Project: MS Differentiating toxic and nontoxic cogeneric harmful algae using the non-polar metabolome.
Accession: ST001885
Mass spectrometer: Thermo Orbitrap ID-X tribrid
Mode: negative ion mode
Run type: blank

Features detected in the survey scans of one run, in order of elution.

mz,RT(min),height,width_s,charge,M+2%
979.847,2.35,8.6e4,2,1,-
905.597,2.35,7.3e4,4,-,-
409.273,2.35,6.4e4,4,-,-
561.036,2.35,6.4e4,40,-,-
319.002,2.35,6.4e4,9,-,-
949.624,2.35,5.4e4,6,-,-
174.829,2.35,5.2e4,3,-,-
431.032,2.35,5.0e4,6,-,-
173.435,2.36,9.3e4,6,-,-
753.514,2.36,6.9e4,8,-,-
401.005,2.36,6.2e4,9,-,-
165.979,2.36,6.0e4,4,-,-
583.457,2.36,4.9e4,4,-,-
455.317,2.37,1.2e5,4,-,-
299.259,2.37,1.0e5,9,-,-
209.004,2.37,9.5e4,50,-,-
897.924,2.37,6.7e4,3,-,-
180.862,2.37,6.1e4,9,-,-
553.449,2.37,6.0e4,6,-,-
483.045,2.37,5.7e4,21,-,-
729.432,2.37,5.6e4,3,-,-
595.038,2.37,5.5e4,21,-,-
577.011,2.37,5.0e4,7,-,-
425.071,2.37,5.0e4,3,-,-
397.010,2.37,4.8e4,6,-,-
535.002,2.37,4.5e4,9,-,-
466.339,2.37,4.5e4,4,-,-
363.008,2.37,4.1e4,3,-,-
465.396,2.38,1.1e5,7,1,-
773.519,2.38,1.1e5,4,1,-
479.411,2.38,1.0e5,8,-,-
383.353,2.38,9.7e4,4,-,-
391.252,2.38,9.4e4,3,-,-
641.363,2.38,8.6e4,4,-,-
439.265,2.38,8.4e4,4,-,-
463.380,2.38,8.2e4,5,-,-
481.391,2.38,8.0e4,7,-,-
411.348,2.38,7.6e4,5,-,-
354.142,2.38,7.5e4,3,-,-
495.406,2.38,7.5e4,8,-,-
